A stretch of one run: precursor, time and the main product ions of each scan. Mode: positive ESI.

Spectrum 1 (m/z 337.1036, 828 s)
strong (>30%): 337.1039
medium (5-30%): 116.9640 144.9559 149.0101 149.9578 151.0986 166.9415 197.8364 200.9659 226.9465 236.8850 242.9719 253.9302 261.3088 262.8849 268.9471 273.9150 275.9807 276.8418 280.9931 284.0012 284.8885 294.9645 301.2997 312.8640 313.8793 324.6871 335.1719

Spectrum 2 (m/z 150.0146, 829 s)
strong (>30%): 132.1038 150.0151
medium (5-30%): 100.9424 116.9666 122.0171 126.9679 127.9932 130.9399 131.9716 140.9550 147.0227

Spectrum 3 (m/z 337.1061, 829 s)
strong (>30%): 337.1063
medium (5-30%): 140.0676 163.0078 194.8576 196.0215 206.8497 210.9340 226.8795 236.0031 241.9540 249.8998 251.9407 254.8279 255.8924 257.9577 263.0099 264.0029 264.0806 275.8394 280.8102 284.9624 293.9626
weak (<5%): 116.9733 131.0005 192.9141 224.8860 247.9302 288.9291

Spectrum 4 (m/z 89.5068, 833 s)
strong (>30%): 87.0038
medium (5-30%): 86.0083

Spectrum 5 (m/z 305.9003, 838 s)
strong (>30%): 253.8829
medium (5-30%): 113.0612 173.0020 176.1363 179.8839 184.8668 189.0649 197.9554 204.9745 208.8830 215.9003 220.9737 226.8937 226.9845 233.9466 235.8693 239.9766 240.1360 243.8414 252.9314 257.9171 266.9087 267.9052 281.8788 282.8827 296.9124 298.8650 303.8975

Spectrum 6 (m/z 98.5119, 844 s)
strong (>30%): 87.0050 96.0087
medium (5-30%): 77.9974 90.9470 95.0121 97.0087
weak (<5%): 86.0066 95.9844

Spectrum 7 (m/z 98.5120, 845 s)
strong (>30%): 87.0034 96.0099
medium (5-30%): 76.9792 77.9986 86.0053 88.0229 90.9478

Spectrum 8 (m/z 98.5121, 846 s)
strong (>30%): 87.0044 96.0096
medium (5-30%): 77.9981 78.0891 90.0863 90.9501 95.0138 97.0106

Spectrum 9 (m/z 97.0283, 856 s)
strong (>30%): 96.0077

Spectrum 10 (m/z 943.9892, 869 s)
strong (>30%): 943.9924
medium (5-30%): 82.9405 366.9453 582.5224 596.8314 625.3275 670.7243 689.8828 702.2285 720.9752 732.8003 746.3115 758.6929 760.9401 766.4434 772.8507 779.2534 780.2053 792.2614 798.1844 824.2286 831.5361 836.2200 853.8825 872.5218 874.0068

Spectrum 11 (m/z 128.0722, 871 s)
strong (>30%): 82.0342 124.9684 128.0716
medium (5-30%): 93.0234 99.0433 108.9588

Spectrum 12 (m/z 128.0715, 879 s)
strong (>30%): 114.9734 117.0333 128.0721
medium (5-30%): 84.0404 105.0306 117.9802 118.9443 122.9680

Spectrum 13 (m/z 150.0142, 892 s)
strong (>30%): 79.0535 104.0102 121.0407 128.0219 130.9499 130.9705 131.9506 132.0078 132.1035 140.0306 146.0308 147.0314 150.0122
medium (5-30%): 108.9613

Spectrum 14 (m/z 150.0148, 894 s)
strong (>30%): 132.0046 150.0154
medium (5-30%): 88.0742 106.0411 106.0824 132.0969 133.0291 146.9974

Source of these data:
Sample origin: Mus musculus
Mass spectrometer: maXis
Sample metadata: material: fetal liver; treatment: poly I:C, Streptococcus
Dataset: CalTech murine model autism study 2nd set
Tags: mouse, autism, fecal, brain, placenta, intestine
